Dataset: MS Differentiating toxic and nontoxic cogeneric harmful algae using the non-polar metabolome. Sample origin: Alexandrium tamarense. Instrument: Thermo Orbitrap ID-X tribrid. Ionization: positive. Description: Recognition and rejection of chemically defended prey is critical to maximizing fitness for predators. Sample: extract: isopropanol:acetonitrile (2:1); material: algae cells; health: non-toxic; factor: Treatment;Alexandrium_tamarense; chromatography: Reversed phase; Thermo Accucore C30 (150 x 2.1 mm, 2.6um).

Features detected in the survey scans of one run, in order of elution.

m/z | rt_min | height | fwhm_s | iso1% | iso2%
712.430 | 2.41 | 1.5e6 | 3 | 34 | -
313.274 | 2.41 | 1.4e6 | 4 | 17 | -
712.515 | 2.41 | 1.3e6 | 3 | - | -
828.526 | 2.41 | 1.1e6 | 4 | - | -
582.407 | 2.41 | 1.0e6 | 3 | - | -
774.594 | 2.41 | 1.0e6 | 3 | 50 | -
829.477 | 2.41 | 9.5e5 | 4 | 52 | 55
992.594 | 2.41 | 9.2e5 | 10 | - | -
599.410 | 2.41 | 7.2e5 | 15 | - | -
669.547 | 2.41 | 6.9e5 | 2 | - | -
735.523 | 2.41 | 6.7e5 | 3 | - | -
835.497 | 2.41 | 6.4e5 | 4 | - | -
954.540 | 2.41 | 6.1e5 | 4 | 64 | -
724.500 | 2.41 | 5.3e5 | 3 | - | -
563.265 | 2.41 | 5.1e5 | 3 | - | -
674.463 | 2.41 | 5.0e5 | 3 | 60 | -
731.595 | 2.41 | 4.5e5 | 2 | - | -
779.549 | 2.41 | 4.4e5 | 3 | - | -
851.492 | 2.41 | 4.4e5 | 3 | - | -
725.514 | 2.41 | 4.3e5 | 2 | 40 | -
1359.072 | 2.41 | 4.2e5 | 3 | - | -
878.578 | 2.41 | 4.1e5 | 3 | 60 | -
679.418 | 2.41 | 4.1e5 | 2 | 59 | -
882.572 | 2.41 | 4.0e5 | 2 | 71 | -
941.617 | 2.41 | 3.7e5 | 3 | - | -
1022.656 | 2.41 | 3.5e5 | 5 | - | -
870.609 | 2.41 | 3.3e5 | 3 | - | -
413.324 | 2.42 | 2.7e6 | 3 | 23 | -
408.368 | 2.42 | 2.2e6 | 3 | - | -
406.329 | 2.42 | 1.7e6 | 5 | 27 | -
730.568 | 2.42 | 1.1e6 | 4 | 65 | -
391.342 | 2.42 | 1.0e6 | 3 | 19 | -
833.481 | 2.42 | 8.7e5 | 4 | 50 | -
846.536 | 2.42 | 7.8e5 | 5 | - | -
838.583 | 2.42 | 7.3e5 | 3 | 74 | -
847.540 | 2.42 | 6.9e5 | 3 | - | -
707.503 | 2.42 | 5.9e5 | 4 | 63 | -
660.424 | 2.42 | 5.9e5 | 3 | - | -
851.607 | 2.42 | 4.4e5 | 8 | - | -
836.567 | 2.42 | 3.8e5 | 4 | - | -
